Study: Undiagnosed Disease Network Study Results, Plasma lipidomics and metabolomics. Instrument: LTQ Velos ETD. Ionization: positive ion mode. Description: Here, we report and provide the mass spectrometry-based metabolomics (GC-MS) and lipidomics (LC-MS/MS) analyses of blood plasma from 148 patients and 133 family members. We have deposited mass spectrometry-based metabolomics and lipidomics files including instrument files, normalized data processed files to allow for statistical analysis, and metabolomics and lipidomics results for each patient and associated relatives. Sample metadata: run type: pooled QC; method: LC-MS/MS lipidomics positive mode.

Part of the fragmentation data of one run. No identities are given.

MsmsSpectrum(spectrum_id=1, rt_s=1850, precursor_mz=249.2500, mz_array=np.array([231.1827, 221.1810, 207.1416, 193.2392, 191.1082, 189.1171, 132.1261, 118.1215]), intensity_array=np.array([13, 1, 2, 1, 1, 2, 100, 29]))

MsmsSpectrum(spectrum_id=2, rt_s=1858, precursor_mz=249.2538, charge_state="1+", mz_array=np.array([231.1687, 221.2359, 213.1884, 207.1471, 205.2096, 203.1718, 191.1919, 189.1618, 161.1223, 132.1271, 118.1182]), intensity_array=np.array([10, 1, 1, 2, 1, 3, 1, 2, 1, 100, 30]))

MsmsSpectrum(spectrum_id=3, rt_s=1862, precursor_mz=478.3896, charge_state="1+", mz_array=np.array([478.3866, 469.5142, 461.3571, 460.4734, 459.7262, 443.2964, 442.3080, 437.1917, 436.1315, 435.1821, 434.3281, 433.4807, 421.1316, 420.1767, 419.1961, 418.2012, 415.3893, 404.2948, 397.0493, 393.2021, 391.2931, 390.2967, 389.4034, 375.2442, 374.2419, 367.1320, 365.2617, 348.4092, 347.3103, 345.3436, 337.3530, 335.2144, 307.2830, 271.3030, 249.1302, 193.2021]), intensity_array=np.array([100, 2, 43, 34, 9, 11, 4, 3, 3, 4, 5, 4, 11, 9, 17, 13, 3, 2, 2, 8, 5, 2, 3, 2, 2, 3, 4, 2, 3, 2, 2, 2, 2, 2, 3, 2]))

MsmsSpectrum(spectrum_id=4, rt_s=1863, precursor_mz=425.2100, mz_array=np.array([408.3251, 407.3253, 406.4516, 389.2891, 383.2411, 381.3000, 379.3523, 367.1891, 366.1449, 365.1780, 363.3007, 351.2997, 342.9904, 337.2069, 325.1753, 323.1907, 311.1396, 309.2308, 295.1584, 293.1931, 281.1602, 267.1952, 265.2499, 253.2294, 251.1577, 239.1754, 237.1586, 233.2362, 223.1593, 209.1991, 195.1871, 193.1188, 181.1425, 137.0745, 123.0915]), intensity_array=np.array([28, 65, 15, 10, 14, 6, 9, 17, 8, 100, 6, 7, 7, 18, 7, 6, 8, 6, 17, 7, 7, 8, 6, 5, 7, 8, 7, 5, 7, 6, 5, 6, 6, 5, 6]))

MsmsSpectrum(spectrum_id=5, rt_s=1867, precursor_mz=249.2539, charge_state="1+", mz_array=np.array([232.2487, 231.2312, 213.2594, 207.1972, 205.1944, 203.2410, 191.0670, 189.1746, 161.1961, 132.1254, 118.1293]), intensity_array=np.array([1, 12, 1, 2, 1, 2, 2, 3, 1, 100, 29]))

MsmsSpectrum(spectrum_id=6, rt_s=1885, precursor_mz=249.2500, mz_array=np.array([231.1278, 221.1547, 213.1803, 203.1108, 191.1833, 189.0833, 161.1518, 132.8462, 132.0947, 118.1258]), intensity_array=np.array([11, 2, 1, 3, 2, 2, 1, 1, 100, 29]))

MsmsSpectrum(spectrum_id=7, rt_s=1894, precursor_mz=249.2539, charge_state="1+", mz_array=np.array([231.1500, 221.1739, 213.1722, 207.1051, 205.1447, 203.1610, 191.1673, 189.2110, 132.1434, 118.1060]), intensity_array=np.array([11, 2, 1, 2, 1, 2, 2, 2, 100, 30]))

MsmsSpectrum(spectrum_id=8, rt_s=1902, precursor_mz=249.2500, mz_array=np.array([232.2140, 231.2249, 213.2169, 207.1541, 203.1836, 191.2345, 189.1427, 132.1093, 118.1135]), intensity_array=np.array([1, 12, 1, 2, 2, 2, 2, 100, 29]))

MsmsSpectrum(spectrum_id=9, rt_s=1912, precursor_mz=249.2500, mz_array=np.array([231.1412, 221.1205, 213.1664, 207.1843, 203.1888, 191.2079, 189.0474, 132.1011, 118.1038]), intensity_array=np.array([12, 1, 2, 2, 2, 2, 1, 100, 28]))

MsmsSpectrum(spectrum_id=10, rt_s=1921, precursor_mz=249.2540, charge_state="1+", mz_array=np.array([231.1753, 207.1323, 203.1944, 189.1571, 161.1838, 132.1382, 118.1395]), intensity_array=np.array([10, 2, 2, 2, 1, 100, 30]))

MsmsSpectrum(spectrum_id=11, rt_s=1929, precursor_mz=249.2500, mz_array=np.array([232.0565, 231.1488, 221.1893, 207.1070, 205.1546, 203.1647, 191.1885, 189.0597, 161.1696, 132.1291, 118.0971]), intensity_array=np.array([2, 11, 2, 2, 2, 2, 1, 2, 1, 100, 27]))

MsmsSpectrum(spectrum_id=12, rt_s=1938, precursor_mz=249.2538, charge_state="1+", mz_array=np.array([232.0723, 231.0980, 213.2269, 207.1801, 205.1399, 203.1311, 191.1144, 189.1500, 132.1152, 118.1186]), intensity_array=np.array([1, 10, 1, 2, 1, 2, 1, 2, 100, 28]))
